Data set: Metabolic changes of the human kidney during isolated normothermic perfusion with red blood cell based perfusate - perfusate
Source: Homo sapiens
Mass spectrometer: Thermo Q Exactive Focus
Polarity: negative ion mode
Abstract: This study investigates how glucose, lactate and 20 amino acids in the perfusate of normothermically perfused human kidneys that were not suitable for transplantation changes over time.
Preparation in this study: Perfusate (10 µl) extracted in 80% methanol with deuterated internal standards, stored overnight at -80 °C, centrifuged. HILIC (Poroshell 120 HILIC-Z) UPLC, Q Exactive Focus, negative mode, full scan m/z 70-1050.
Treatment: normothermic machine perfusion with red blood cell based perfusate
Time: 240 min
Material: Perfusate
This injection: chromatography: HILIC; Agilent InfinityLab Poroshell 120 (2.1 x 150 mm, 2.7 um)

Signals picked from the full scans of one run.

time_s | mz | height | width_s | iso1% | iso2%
995 | 76.970 | 6.2e4 | 3 | - | -
995 | 174.892 | 1.0e5 | 2 | - | -
995 | 136.991 | 6.2e4 | 14 | - | -
995 | 119.070 | 5.0e4 | 3 | - | -
996 | 118.999 | 4.1e4 | 3 | - | -
997 | 78.958 | 1.4e5 | 7 | - | -
997 | 76.970 | 6.1e4 | 3 | - | -
999 | 174.895 | 1.5e5 | 8 | - | -
999 | 91.031 | 6.1e4 | 12 | - | -
999 | 119.000 | 5.3e4 | 6 | - | -
1001 | 236.971 | 3.6e4 | 54 | - | -
1001 | 119.070 | 5.4e4 | 13 | - | -
1001 | 130.060 | 3.0e4 | 8 | - | -
1002 | 78.958 | 1.5e5 | 3 | - | -
1002 | 145.050 | 3.1e4 | 47 | - | -
1002 | 76.970 | 6.7e4 | 6 | - | -
1002 | 175.021 | 3.5e4 | 1 | - | -
1003 | 125.900 | 4.0e4 | 12 | - | -
1004 | 91.031 | 5.4e4 | 5 | - | -
1005 | 174.907 | 3.1e4 | 25 | - | -
1006 | 78.958 | 1.5e5 | 9 | - | -
1006 | 111.009 | 5.9e4 | 209 | - | -
1007 | 175.018 | 1.5e5 | 12 | - | -
1007 | 76.970 | 5.5e4 | 2 | - | -
1007 | 125.900 | 3.3e4 | 11 | - | -
1008 | 174.893 | 1.4e5 | 9 | - | -
1008 | 76.970 | 5.7e4 | 1 | - | -
1009 | 78.958 | 1.3e5 | 4 | - | -
1009 | 130.060 | 3.1e4 | 2 | - | -
1010 | 115.007 | 2.0e5 | 34 | - | -
1010 | 96.977 | 9.7e4 | 65 | - | -
1010 | 76.970 | 7.1e4 | 19 | - | -
1010 | 118.999 | 5.1e4 | 12 | - | -
1012 | 221.066 | 3.5e4 | 7 | - | -
1013 | 174.895 | 1.5e5 | 5 | - | -
1013 | 115.040 | 1.4e5 | 177 | - | -
1013 | 119.000 | 5.0e4 | 5 | - | -
1013 | 358.906 | 4.7e4 | 240 | - | -
1013 | 174.906 | 3.3e4 | 4 | - | -
1013 | 78.958 | 1.5e5 | 11 | - | -
